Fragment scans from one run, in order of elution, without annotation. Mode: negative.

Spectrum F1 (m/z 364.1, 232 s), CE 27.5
strong (>30%): 127.0 235.0 332.0
medium (5-30%): 128.0 161.0 236.2 256.1 273.2 288.1 289.1 300.0 305.1 314.2 319.3 320.3 333.1 349.1
weak (<5%): 238.1

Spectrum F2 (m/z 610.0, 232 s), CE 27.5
strong (>30%): 594.1 596.8 597.9 600.1
medium (5-30%): 556.9 584.4 585.6 587.7 588.4 590.8 591.5 594.9 598.8 600.9
weak (<5%): 563.6 589.5 593.3 595.6

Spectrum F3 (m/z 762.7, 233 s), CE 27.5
strong (>30%): 739.6 742.6 743.9 746.7 747.4 750.4 751.3
medium (5-30%): 724.1 731.0 735.0 736.6 737.7 740.4 744.8

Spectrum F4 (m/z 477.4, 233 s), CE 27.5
strong (>30%): 391.3 415.3 459.3
medium (5-30%): 392.4 416.4 460.4

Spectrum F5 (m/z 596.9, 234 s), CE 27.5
strong (>30%): 578.4 586.0
medium (5-30%): 423.4 563.6 574.0 581.4 585.1
weak (<5%): 577.4 580.3 582.2

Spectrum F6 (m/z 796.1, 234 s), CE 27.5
strong (>30%): 755.3 756.0 759.5 765.2 765.8 771.5 775.7 780.1 781.5 786.0
medium (5-30%): 717.1 727.0 736.8 741.5 769.4 770.4 774.2 775.0 776.5 778.1 780.8 783.9

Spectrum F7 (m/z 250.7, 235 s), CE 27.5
strong (>30%): 97.0
medium (5-30%): 79.0 206.6 233.1
weak (<5%): 179.0

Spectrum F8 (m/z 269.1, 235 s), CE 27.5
strong (>30%): 225.1

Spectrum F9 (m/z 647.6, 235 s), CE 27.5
strong (>30%): 614.3 635.5
medium (5-30%): 602.6 607.4 609.9 615.1 618.6 622.6 628.3 629.1 631.2 634.2 636.2
weak (<5%): 592.5 608.1

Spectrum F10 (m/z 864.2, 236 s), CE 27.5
strong (>30%): 838.2 841.9 843.7 847.6 848.2 853.5 854.2
medium (5-30%): 764.2 780.2 784.3 799.5 800.7 803.8 809.6 819.4 835.7 837.6 842.7 844.9 845.8 851.6 852.6

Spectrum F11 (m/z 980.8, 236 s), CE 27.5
strong (>30%): 721.6 757.0 757.6 785.7
medium (5-30%): 722.5 742.4 750.2 776.1 784.9 786.5 834.6 843.2 880.8 881.7 903.1 962.7 971.5
weak (<5%): 743.4 748.0 833.8 949.8

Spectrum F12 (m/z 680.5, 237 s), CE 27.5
strong (>30%): 669.3
medium (5-30%): 661.6

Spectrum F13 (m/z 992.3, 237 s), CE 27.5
strong (>30%): 768.2 796.7 797.6
medium (5-30%): 693.4 732.6 742.4 754.2 761.1 762.2 764.4 769.1 787.4 795.8 845.2 854.1 855.1 891.5 892.1 982.7
weak (<5%): 765.4

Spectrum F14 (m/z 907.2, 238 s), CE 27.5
strong (>30%): 882.5 886.5 891.2 892.5 896.8 897.6
medium (5-30%): 349.3 727.6 790.2 796.4 870.2 875.9 876.6 883.2 883.8 885.1 887.5 888.3 890.5 893.4 895.0 898.7

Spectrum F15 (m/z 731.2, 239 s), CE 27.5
strong (>30%): 667.8 668.5 675.7
medium (5-30%): 563.5 610.0 614.3 634.3 639.9 644.6 651.2 671.2 676.4 686.2 687.3 688.4 696.8 699.1 712.9 713.7 714.5 716.4 719.5

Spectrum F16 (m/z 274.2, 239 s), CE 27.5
strong (>30%): 230.1
medium (5-30%): 231.3

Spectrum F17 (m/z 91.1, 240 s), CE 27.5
strong (>30%): 90.9
medium (5-30%): 59.0 70.8
weak (<5%): 88.9

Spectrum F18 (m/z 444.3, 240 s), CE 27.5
strong (>30%): 314.2 315.2 400.2 426.2
medium (5-30%): 128.0 146.1 181.1 225.0 271.3 316.3 382.2 385.2 401.3 427.3
weak (<5%): 383.3

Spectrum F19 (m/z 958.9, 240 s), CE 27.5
strong (>30%): 921.7 936.5 937.2 943.7 944.7
medium (5-30%): 762.6 769.5 784.5 906.5 912.7 913.5 922.6 927.8 928.7 934.8 935.9 938.3 940.7
weak (<5%): 907.3

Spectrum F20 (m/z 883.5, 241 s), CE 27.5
strong (>30%): 752.4 753.4
weak (<5%): 673.4

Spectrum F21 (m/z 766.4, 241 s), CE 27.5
strong (>30%): 735.8 741.9 750.3 751.7 756.3
medium (5-30%): 687.4 697.4 707.3 712.1 722.0 725.4 726.0 729.6 736.6 744.4 745.5 746.2 747.0 752.6
weak (<5%): 742.6

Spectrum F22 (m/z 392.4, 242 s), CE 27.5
strong (>30%): 317.2
medium (5-30%): 318.3 374.2 375.3

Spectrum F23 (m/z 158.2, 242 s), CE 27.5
strong (>30%): 158.2
medium (5-30%): 157.1

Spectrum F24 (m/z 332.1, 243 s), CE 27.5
strong (>30%): 245.1
medium (5-30%): 211.1
weak (<5%): 167.1 246.1

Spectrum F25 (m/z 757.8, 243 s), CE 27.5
strong (>30%): 723.1 732.9 733.6 737.3 741.6 742.6 743.3
medium (5-30%): 723.9 727.1 735.4 738.1 747.3
weak (<5%): 727.8 739.1

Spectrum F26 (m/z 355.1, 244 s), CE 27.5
strong (>30%): 311.2
medium (5-30%): 237.1
weak (<5%): 193.1

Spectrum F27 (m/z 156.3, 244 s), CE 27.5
strong (>30%): 156.3
weak (<5%): 96.9 111.1 113.1 125.0 138.1 139.1

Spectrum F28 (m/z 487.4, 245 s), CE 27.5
strong (>30%): 167.0 188.9 324.2 442.4 468.1 469.2
medium (5-30%): 294.7 323.3 365.0 366.3 369.3 402.4 408.3 413.1 422.0 425.2 441.3 443.4 454.2 456.3 458.2 470.2

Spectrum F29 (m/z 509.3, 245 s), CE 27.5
strong (>30%): 389.3 491.3 492.3
medium (5-30%): 390.3 473.3

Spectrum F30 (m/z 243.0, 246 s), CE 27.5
strong (>30%): 78.9
medium (5-30%): 199.0 212.9 225.0

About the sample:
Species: Rattus norvegicus
MS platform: Thermo Q Exactive Orbitrap
Study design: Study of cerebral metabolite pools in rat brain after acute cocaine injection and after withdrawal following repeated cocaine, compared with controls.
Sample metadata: method: negative mode, reversed phase C18-PFP; material: brain tissue; chromatography: Reversed phase; ACE Excel 2 C18-PFP (100 x 2.1mm, 2um)
Project: Cocaine administration and withdrawal
